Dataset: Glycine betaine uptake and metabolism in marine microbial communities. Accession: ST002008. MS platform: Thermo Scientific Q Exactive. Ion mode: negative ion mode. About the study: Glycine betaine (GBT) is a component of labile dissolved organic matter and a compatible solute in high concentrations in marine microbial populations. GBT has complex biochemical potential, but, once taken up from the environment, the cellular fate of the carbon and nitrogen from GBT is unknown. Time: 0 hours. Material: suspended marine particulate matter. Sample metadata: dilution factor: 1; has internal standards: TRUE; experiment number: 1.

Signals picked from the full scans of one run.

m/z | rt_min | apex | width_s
130.0399 | 6.67 | 2.2e5 | 12
171.0665 | 6.67 | 2.0e5 | 6
157.0509 | 6.67 | 1.6e5 | 10
92.0493 | 6.67 | 1.5e5 | 10
239.1396 | 6.67 | 1.2e5 | 8
145.0509 | 6.69 | 4.1e5 | 4
121.0507 | 6.69 | 2.2e5 | 4
60.9785 | 6.69 | 2.0e5 | 12
227.8435 | 6.72 | 2.2e5 | 23
129.0909 | 6.72 | 1.8e5 | 44
90.9701 | 6.72 | 8.9e4 | 8
61.0268 | 6.75 | 3.1e5 | 16
226.8991 | 6.75 | 1.5e5 | 13
356.8756 | 6.75 | 1.5e5 | 19
147.0666 | 6.76 | 1.4e5 | 5
228.8971 | 6.76 | 8.9e4 | 12
92.0492 | 6.80 | 1.3e5 | 8
110.0347 | 6.80 | 1.2e5 | 14
114.9350 | 6.81 | 5.7e5 | 24
61.0269 | 6.81 | 2.8e5 | 15
126.9970 | 6.84 | 2.6e5 | 11
61.0046 | 6.84 | 2.4e5 | 7
138.0185 | 6.84 | 1.3e5 | 6
61.0101 | 6.86 | 1.5e5 | 9
60.8693 | 6.87 | 9.2e5 | 5
61.0173 | 6.87 | 5.8e5 | 7
85.0282 | 6.92 | 2.5e5 | 76
96.9762 | 6.94 | 1.6e5 | 10
154.0864 | 6.94 | 1.2e5 | 30
100.0391 | 6.94 | 1.1e5 | 10
223.8931 | 6.94 | 1.0e5 | 9
87.0187 | 6.94 | 9.2e4 | 9
159.0666 | 6.95 | 1.5e5 | 6
61.0012 | 6.97 | 9.8e5 | 9
91.0289 | 6.97 | 7.0e5 | 6
65.0133 | 6.97 | 4.2e5 | 8
92.0242 | 6.97 | 4.1e5 | 8
111.0551 | 6.97 | 3.6e5 | 6
68.0129 | 6.97 | 3.4e5 | 6
81.0445 | 6.97 | 2.9e5 | 9
65.9973 | 6.97 | 2.9e5 | 7
99.0187 | 6.97 | 2.4e5 | 28
136.0505 | 6.97 | 2.4e5 | 7
110.0347 | 6.97 | 2.3e5 | 6
124.0504 | 6.97 | 2.0e5 | 12
95.0238 | 6.97 | 2.0e5 | 13
133.0508 | 6.97 | 2.0e5 | 6
163.0615 | 6.97 | 1.8e5 | 12
114.0184 | 6.97 | 1.8e5 | 12
171.0666 | 6.97 | 1.2e5 | 8
167.8506 | 6.98 | 2.2e5 | 22
102.0548 | 6.98 | 1.5e5 | 26
80.0105 | 7.00 | 1.3e5 | 11
88.0027 | 7.00 | 1.3e5 | 14
227.2013 | 7.03 | 1.5e5 | 7
301.6735 | 7.03 | 1.3e5 | 10
176.8488 | 7.05 | 1.7e5 | 24
392.8193 | 7.08 | 3.8e5 | 30
137.9394 | 7.08 | 1.7e5 | 42
169.8487 | 7.09 | 3.5e5 | 15
221.8953 | 7.09 | 3.5e5 | 30
181.8414 | 7.09 | 3.1e5 | 33
60.9784 | 7.09 | 2.3e5 | 41
100.0392 | 7.09 | 1.1e5 | 12
78.9118 | 7.11 | 3.0e5 | 9
65.0133 | 7.11 | 2.3e5 | 5
227.8408 | 7.13 | 2.5e5 | 31
89.0231 | 7.14 | 1.2e5 | 6
179.8434 | 7.16 | 2.6e5 | 52
160.8420 | 7.17 | 4.7e5 | 38
61.0268 | 7.19 | 3.2e5 | 32
162.8400 | 7.19 | 2.8e5 | 28
180.8262 | 7.20 | 5.8e5 | 63
368.6471 | 7.20 | 1.4e5 | 11
100.0028 | 7.20 | 1.1e5 | 8
157.0114 | 7.22 | 1.1e5 | 7
264.7365 | 7.24 | 4.9e5 | 27
266.7343 | 7.24 | 2.5e5 | 34
158.8440 | 7.24 | 2.1e5 | 34
262.7384 | 7.25 | 4.5e5 | 28
61.0273 | 7.25 | 3.2e5 | 7
139.0155 | 7.25 | 2.0e5 | 20
223.8933 | 7.25 | 1.5e5 | 12
133.0509 | 7.27 | 2.9e5 | 8
61.0367 | 7.27 | 1.9e5 | 9
87.0187 | 7.27 | 1.4e5 | 48
214.0792 | 7.28 | 2.4e5 | 9
60.8694 | 7.30 | 6.3e5 | 13
260.7405 | 7.30 | 2.1e5 | 21
310.6746 | 7.30 | 1.7e5 | 39
364.6484 | 7.30 | 1.5e5 | 18
219.8972 | 7.30 | 1.5e5 | 28
178.8474 | 7.30 | 1.4e5 | 20
220.7664 | 7.33 | 1.9e5 | 43
370.6472 | 7.33 | 1.5e5 | 11
154.0865 | 7.33 | 1.3e5 | 20
368.6475 | 7.35 | 1.3e5 | 11
61.0165 | 7.36 | 1.1e6 | 4
145.0509 | 7.36 | 1.1e6 | 4
82.0398 | 7.36 | 9.8e5 | 4
65.0133 | 7.36 | 8.6e5 | 6
92.0242 | 7.36 | 7.9e5 | 4
121.0508 | 7.36 | 6.3e5 | 7
105.0446 | 7.36 | 6.2e5 | 5
68.0129 | 7.36 | 6.1e5 | 3
120.0555 | 7.36 | 6.0e5 | 12
131.0352 | 7.36 | 5.5e5 | 4
163.0615 | 7.36 | 5.3e5 | 7
150.0662 | 7.36 | 5.0e5 | 5
134.0349 | 7.36 | 5.0e5 | 9
110.0347 | 7.36 | 4.9e5 | 5
148.0506 | 7.36 | 4.9e5 | 5
171.0667 | 7.36 | 4.4e5 | 9
147.0666 | 7.36 | 3.8e5 | 7
124.0504 | 7.36 | 2.9e5 | 3
162.0663 | 7.36 | 2.9e5 | 7
366.6472 | 7.36 | 2.1e5 | 13
96.9104 | 7.36 | 2.0e5 | 15
125.0345 | 7.36 | 1.6e5 | 9
305.6792 | 7.38 | 9.2e5 | 70
184.8222 | 7.38 | 5.7e5 | 62
390.8211 | 7.38 | 2.3e5 | 38
92.0493 | 7.38 | 1.6e5 | 12
227.2013 | 7.38 | 1.4e5 | 8
61.0031 | 7.39 | 2.8e5 | 18
61.0056 | 7.39 | 2.2e5 | 9
218.8955 | 7.39 | 1.8e5 | 24
220.8936 | 7.39 | 1.2e5 | 15
286.7309 | 7.39 | 1.2e5 | 8
115.0388 | 7.39 | 1.1e5 | 17
102.0548 | 7.41 | 1.4e5 | 9
61.0098 | 7.42 | 2.0e5 | 10
193.0499 | 7.42 | 1.8e5 | 24
130.0862 | 7.44 | 1.8e5 | 25
356.8756 | 7.47 | 1.6e5 | 19
120.0555 | 7.48 | 8.1e5 | 5
92.0241 | 7.48 | 7.4e5 | 6
157.0510 | 7.48 | 7.0e5 | 5
121.0507 | 7.48 | 6.8e5 | 5
131.0352 | 7.48 | 6.7e5 | 6
105.0446 | 7.48 | 6.6e5 | 6
130.0399 | 7.48 | 6.1e5 | 8
118.0399 | 7.48 | 5.9e5 | 6
148.0505 | 7.48 | 5.7e5 | 6
159.0666 | 7.48 | 4.5e5 | 25
133.0508 | 7.48 | 4.2e5 | 7
175.0617 | 7.48 | 3.8e5 | 15
222.7643 | 7.48 | 3.6e5 | 69
61.0163 | 7.50 | 1.0e6 | 4
114.9350 | 7.50 | 5.2e5 | 26
171.8468 | 7.50 | 1.2e5 | 9
235.9112 | 7.53 | 5.1e5 | 16
307.6776 | 7.53 | 2.4e5 | 32
120.0555 | 7.56 | 6.8e5 | 5
82.0285 | 7.56 | 6.0e5 | 9
105.0446 | 7.56 | 5.1e5 | 5
111.0551 | 7.56 | 4.6e5 | 5
130.0399 | 7.56 | 4.5e5 | 5
134.0349 | 7.56 | 4.4e5 | 8
99.0187 | 7.56 | 4.2e5 | 5
124.0505 | 7.56 | 4.0e5 | 6
121.0395 | 7.56 | 2.5e5 | 15
74.0234 | 7.56 | 2.4e5 | 40
92.0241 | 7.58 | 1.0e6 | 4
145.0509 | 7.58 | 9.3e5 | 7
163.0615 | 7.58 | 6.1e5 | 4
121.0507 | 7.58 | 5.7e5 | 5
136.0505 | 7.58 | 5.2e5 | 5
133.0508 | 7.58 | 5.1e5 | 5
150.0662 | 7.58 | 4.8e5 | 13
148.0505 | 7.58 | 4.7e5 | 7
186.0778 | 7.58 | 4.6e5 | 4
81.0445 | 7.58 | 4.3e5 | 5
123.0552 | 7.58 | 4.1e5 | 5
110.0347 | 7.58 | 3.4e5 | 8
162.0664 | 7.58 | 3.1e5 | 15
177.0774 | 7.58 | 3.0e5 | 3
134.0713 | 7.58 | 2.7e5 | 8
173.0824 | 7.58 | 2.2e5 | 9
189.0774 | 7.58 | 2.1e5 | 9
114.0184 | 7.58 | 2.0e5 | 40
187.0618 | 7.58 | 1.2e5 | 5
89.0231 | 7.59 | 1.1e5 | 16
60.9565 | 7.61 | 3.3e5 | 77
237.9090 | 7.61 | 2.8e5 | 18
233.9132 | 7.61 | 2.7e5 | 18
92.0493 | 7.61 | 1.8e5 | 18
100.0391 | 7.61 | 1.5e5 | 18
171.0667 | 7.64 | 5.2e5 | 12
131.0352 | 7.64 | 4.8e5 | 4
118.0398 | 7.64 | 4.1e5 | 9
390.8215 | 7.64 | 1.7e5 | 10
60.8694 | 7.65 | 6.7e5 | 9
61.0036 | 7.65 | 3.2e5 | 20
224.7624 | 7.65 | 2.6e5 | 23
220.7665 | 7.65 | 2.0e5 | 12
74.9925 | 7.67 | 2.4e5 | 47
299.6850 | 7.68 | 4.3e5 | 67
358.8733 | 7.68 | 1.3e5 | 26
96.0555 | 7.70 | 1.6e5 | 7
308.6761 | 7.71 | 5.9e5 | 55
300.6845 | 7.71 | 3.5e5 | 17
80.0104 | 7.73 | 1.4e5 | 26
111.0187 | 7.73 | 8.4e4 | 10
283.1298 | 7.74 | 4.6e5 | 16
215.0736 | 7.74 | 1.9e5 | 35
301.6737 | 7.74 | 1.0e5 | 6
227.8431 | 7.76 | 2.0e5 | 33
60.8694 | 7.77 | 6.2e5 | 4
96.9588 | 7.77 | 1.6e5 | 45
61.0030 | 7.79 | 3.2e5 | 6
141.0003 | 7.79 | 1.5e5 | 22
61.0269 | 7.80 | 3.2e5 | 33
97.0395 | 7.80 | 1.4e5 | 6
89.0231 | 7.80 | 1.2e5 | 10
227.8391 | 7.82 | 2.0e5 | 43
96.9762 | 7.82 | 1.5e5 | 33
154.0864 | 7.82 | 1.1e5 | 5
147.0666 | 7.83 | 1.5e5 | 6
254.8818 | 7.83 | 1.0e5 | 13
60.8694 | 7.85 | 7.0e5 | 4
259.7314 | 7.85 | 4.0e5 | 13
255.7355 | 7.85 | 2.0e5 | 7
81.0445 | 7.87 | 3.0e5 | 5
130.0861 | 7.87 | 9.5e4 | 4
145.0509 | 7.88 | 6.1e5 | 4
92.0241 | 7.88 | 5.2e5 | 4
72.0078 | 7.88 | 1.7e5 | 9
122.0843 | 7.88 | 1.0e5 | 6
61.0359 | 7.90 | 3.6e5 | 11
123.9009 | 7.90 | 3.1e5 | 22
178.8144 | 7.90 | 2.1e5 | 19
214.0800 | 7.90 | 2.0e5 | 39
61.0088 | 7.90 | 1.3e5 | 18
257.7334 | 7.91 | 4.3e5 | 10
262.7281 | 7.91 | 3.1e5 | 13
346.8717 | 7.91 | 2.1e5 | 16
176.8164 | 7.91 | 1.5e5 | 17
61.0173 | 7.93 | 7.9e5 | 17
260.7303 | 7.93 | 4.3e5 | 13
261.7295 | 7.93 | 1.9e5 | 10
125.8985 | 7.93 | 1.2e5 | 17
258.7328 | 7.94 | 3.6e5 | 16
61.0271 | 7.94 | 2.7e5 | 15
90.9701 | 7.94 | 2.2e5 | 54
131.0832 | 7.94 | 1.6e5 | 14
184.0852 | 7.94 | 1.2e5 | 16
213.7834 | 7.97 | 3.5e5 | 15
215.7811 | 7.97 | 2.6e5 | 13
348.8696 | 7.97 | 2.2e5 | 17
256.7350 | 7.97 | 1.6e5 | 17
178.0713 | 7.99 | 2.6e5 | 16
211.7857 | 7.99 | 2.2e5 | 14
116.0705 | 7.99 | 2.1e5 | 18
131.0352 | 8.00 | 9.2e5 | 6
145.0509 | 8.00 | 7.9e5 | 4
134.0349 | 8.00 | 6.4e5 | 5
163.0615 | 8.00 | 6.2e5 | 5
148.0505 | 8.00 | 5.8e5 | 4
133.0508 | 8.00 | 5.7e5 | 5
171.0667 | 8.00 | 5.5e5 | 5
249.9699 | 8.00 | 5.5e5 | 6
136.0505 | 8.00 | 5.3e5 | 4
159.0667 | 8.00 | 4.0e5 | 5
175.0615 | 8.00 | 4.0e5 | 5
120.0555 | 8.00 | 4.0e5 | 5
135.8936 | 8.00 | 3.8e5 | 43
147.0666 | 8.00 | 3.8e5 | 6
150.0662 | 8.00 | 3.8e5 | 6
157.0510 | 8.00 | 3.7e5 | 21
177.0773 | 8.00 | 2.8e5 | 4
189.0774 | 8.00 | 2.3e5 | 4
162.0663 | 8.00 | 2.2e5 | 7
151.0615 | 8.00 | 2.0e5 | 31
132.8990 | 8.00 | 1.9e5 | 23
146.0713 | 8.00 | 1.5e5 | 8
239.1061 | 8.00 | 1.5e5 | 10
167.0566 | 8.00 | 1.2e5 | 7
136.8905 | 8.02 | 1.0e6 | 44
61.1146 | 8.02 | 7.7e5 | 14
60.9803 | 8.02 | 2.9e5 | 12
61.0035 | 8.02 | 2.3e5 | 16
137.8907 | 8.02 | 1.6e5 | 6
212.7852 | 8.03 | 3.2e5 | 14
92.9267 | 8.03 | 3.2e5 | 6
218.7777 | 8.03 | 3.0e5 | 11
214.7826 | 8.05 | 6.4e5 | 8
216.7801 | 8.05 | 5.8e5 | 14
220.7759 | 8.05 | 1.2e5 | 10
61.0173 | 8.06 | 9.5e5 | 7
169.8330 | 8.06 | 6.9e5 | 29
60.8694 | 8.06 | 6.7e5 | 10
136.8764 | 8.06 | 3.4e5 | 7
218.8955 | 8.06 | 1.7e5 | 13
100.0392 | 8.08 | 1.1e5 | 11
140.8715 | 8.11 | 1.8e5 | 20
160.8419 | 8.11 | 1.7e5 | 12
220.8937 | 8.11 | 1.0e5 | 12
187.0969 | 8.11 | 6.9e4 | 9
167.8358 | 8.13 | 6.6e5 | 28
138.8742 | 8.13 | 4.2e5 | 15
171.8304 | 8.13 | 4.1e5 | 20
174.8278 | 8.13 | 2.9e5 | 18
208.0609 | 8.13 | 2.3e5 | 13
267.0736 | 8.13 | 1.8e5 | 24
61.0096 | 8.13 | 1.5e5 | 9
173.8278 | 8.13 | 9.1e4 | 19
101.0232 | 8.13 | 7.9e4 | 11
168.8353 | 8.14 | 8.2e5 | 29
237.1241 | 8.14 | 4.4e5 | 23
215.1284 | 8.14 | 1.4e5 | 8
254.8818 | 8.14 | 1.2e5 | 10
114.8942 | 8.14 | 1.0e5 | 8
136.8764 | 8.16 | 4.0e5 | 9
130.0398 | 8.16 | 3.8e5 | 5
174.8384 | 8.16 | 1.5e5 | 13
182.9292 | 8.16 | 1.2e5 | 13
164.0343 | 8.17 | 3.1e5 | 17
165.0184 | 8.17 | 2.7e5 | 41
63.9994 | 8.17 | 1.3e5 | 9
96.9762 | 8.17 | 1.3e5 | 24
120.0442 | 8.17 | 1.2e5 | 6
141.0004 | 8.17 | 9.2e4 | 11
74.9606 | 8.19 | 1.5e5 | 35
162.8414 | 8.19 | 6.9e4 | 8
208.9341 | 8.20 | 4.1e5 | 17
157.9072 | 8.20 | 4.0e5 | 25
61.0098 | 8.20 | 1.4e5 | 21
92.9587 | 8.20 | 8.4e4 | 8
152.8827 | 8.20 | 8.4e4 | 5
182.8608 | 8.20 | 7.4e4 | 11
155.9101 | 8.22 | 5.7e5 | 25
210.9309 | 8.22 | 1.8e5 | 8
176.8252 | 8.22 | 1.2e5 | 11
172.8292 | 8.23 | 6.7e5 | 30
61.0037 | 8.23 | 3.3e5 | 9
61.0035 | 8.23 | 3.2e5 | 10
72.0078 | 8.23 | 1.2e5 | 37
184.0618 | 8.23 | 8.6e4 | 4
112.9843 | 8.25 | 7.8e4 | 6
61.0358 | 8.27 | 2.7e5 | 22
268.8010 | 8.27 | 8.5e4 | 8
139.0154 | 8.28 | 1.7e5 | 20
129.8917 | 8.30 | 2.9e5 | 11
159.9044 | 8.30 | 1.3e5 | 26
311.1686 | 8.30 | 8.1e4 | 12
188.0921 | 8.31 | 1.8e5 | 25
152.9948 | 8.31 | 1.5e5 | 24
169.0973 | 8.31 | 1.2e5 | 18
137.9394 | 8.31 | 9.4e4 | 31
133.8859 | 8.33 | 1.1e5 | 46
87.0187 | 8.33 | 9.1e4 | 28
100.9843 | 8.33 | 6.4e4 | 6
178.8580 | 8.35 | 1.5e5 | 38
199.1696 | 8.35 | 1.0e5 | 27
150.8856 | 8.35 | 9.9e4 | 23
96.9208 | 8.36 | 2.1e5 | 42
92.0493 | 8.38 | 1.1e5 | 22
121.0507 | 8.39 | 8.3e5 | 4
136.0505 | 8.39 | 3.2e5 | 9
90.0085 | 8.39 | 2.4e5 | 7
108.0191 | 8.39 | 2.2e5 | 8
150.0662 | 8.39 | 2.0e5 | 8
173.0822 | 8.39 | 1.6e5 | 7
137.0345 | 8.39 | 1.1e5 | 22
97.0395 | 8.39 | 1.1e5 | 12
164.8385 | 8.39 | 8.3e4 | 16
187.0617 | 8.39 | 8.3e4 | 7
239.1063 | 8.39 | 6.9e4 | 46
145.0508 | 8.41 | 8.3e5 | 6
65.0133 | 8.41 | 5.6e5 | 4
92.0241 | 8.41 | 4.6e5 | 8
163.0615 | 8.41 | 3.7e5 | 5
134.0349 | 8.41 | 3.5e5 | 7
131.0352 | 8.41 | 3.4e5 | 8
133.0508 | 8.41 | 3.2e5 | 5
159.0666 | 8.41 | 3.0e5 | 6
122.0347 | 8.41 | 2.8e5 | 4
110.0347 | 8.41 | 2.7e5 | 8
186.0778 | 8.41 | 2.7e5 | 7
124.0504 | 8.41 | 2.7e5 | 7
198.0778 | 8.41 | 2.0e5 | 7
175.0617 | 8.41 | 1.9e5 | 8
180.8588 | 8.41 | 1.9e5 | 43
65.9971 | 8.41 | 1.8e5 | 13
111.0551 | 8.41 | 1.8e5 | 5
177.0774 | 8.41 | 1.8e5 | 8
111.0188 | 8.41 | 1.2e5 | 25
93.0081 | 8.41 | 1.2e5 | 22
74.0234 | 8.41 | 1.2e5 | 48
162.0663 | 8.41 | 1.1e5 | 11
176.8583 | 8.41 | 1.0e5 | 23
96.0078 | 8.41 | 9.4e4 | 8
136.8619 | 8.43 | 2.5e5 | 103
286.9118 | 8.43 | 1.6e5 | 24
227.8422 | 8.43 | 1.1e5 | 7
152.8826 | 8.43 | 1.1e5 | 24
60.9825 | 8.44 | 7.2e5 | 7
60.8694 | 8.44 | 4.4e5 | 7
61.0034 | 8.47 | 3.6e5 | 9
